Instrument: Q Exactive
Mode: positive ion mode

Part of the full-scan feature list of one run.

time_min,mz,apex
4.81,244.190,7.4e5
4.83,132.102,1.8e6
4.86,273.119,5.5e5
4.88,139.119,2.1e6
4.91,132.102,6.7e6
4.93,247.092,1.2e6
4.96,139.119,6.9e6
5.01,173.092,2.9e7
5.01,155.082,8.7e5
5.03,132.102,1.9e7
5.06,542.189,2.1e6
5.06,129.066,1.6e6
5.06,538.194,5.2e5
5.06,420.150,4.9e5
5.08,111.055,1.3e6
5.08,549.206,9.3e5
5.08,524.178,8.4e5
5.08,308.097,8.1e5
5.08,584.199,6.2e5
5.11,86.096,3.5e6
5.13,541.192,5.2e5
5.16,132.102,2.0e7
5.16,139.119,1.5e7
5.33,132.102,1.6e7
5.46,204.123,1.5e6
5.46,124.087,6.9e5
5.56,190.082,9.2e5
5.56,130.159,5.6e5
5.58,304.150,3.6e6
5.58,311.167,1.9e6
5.58,162.076,1.5e6
5.61,86.096,6.2e6
5.63,132.102,2.5e7
5.63,139.119,1.9e7
5.63,120.066,3.6e6
5.63,92.110,3.4e6
5.66,102.055,1.6e6
5.66,138.116,8.2e5
5.68,86.096,5.6e6
5.71,263.076,1.1e6
5.73,231.097,5.0e5
5.78,120.066,8.3e6
5.81,102.055,7.4e6
5.81,288.119,5.3e5
5.83,173.056,7.1e6
5.86,205.082,1.4e6
5.86,277.102,1.0e6
5.86,231.109,9.9e5
5.86,195.038,7.3e5
5.86,224.076,6.8e5
5.86,131.082,6.7e5
5.86,104.071,6.6e5
5.86,192.050,5.8e5
5.93,292.113,4.0e6
5.93,92.110,1.8e6
5.93,328.120,8.4e5
5.93,322.106,5.4e5
5.95,156.072,1.7e7
5.95,150.058,6.9e6
5.95,138.049,4.7e6
5.95,205.097,3.3e6
5.95,188.071,3.0e6
5.95,133.032,2.9e6
5.95,138.076,1.4e6
5.95,216.134,7.9e5
5.95,155.069,7.3e5
5.95,121.069,7.1e5
5.95,199.108,6.9e5
5.95,512.142,5.5e5
6.03,138.049,4.7e6
6.03,233.077,8.0e5
6.03,109.063,6.3e5
6.05,203.103,3.0e7
6.05,120.066,1.6e7
6.05,158.068,7.9e5
6.08,102.055,1.7e7
6.08,530.152,9.2e5
6.15,141.066,6.0e5
6.18,102.055,1.8e7
6.18,120.066,1.5e7
6.20,222.097,8.9e5
6.23,138.076,1.3e6
6.23,119.082,7.7e5
6.30,159.076,1.6e6
6.33,143.082,1.9e6
6.33,141.066,1.1e6
6.53,178.123,6.7e5
6.55,156.072,3.1e6
6.63,100.112,7.8e5
6.63,102.128,5.2e5
6.68,202.119,2.1e6
6.70,231.109,5.4e5
6.70,158.154,5.3e5
6.73,195.038,6.4e5
6.75,292.113,1.7e6
6.78,307.113,1.9e6
6.86,120.066,8.9e6
6.91,174.040,1.4e6
6.96,118.086,4.5e6
6.96,124.100,3.1e6
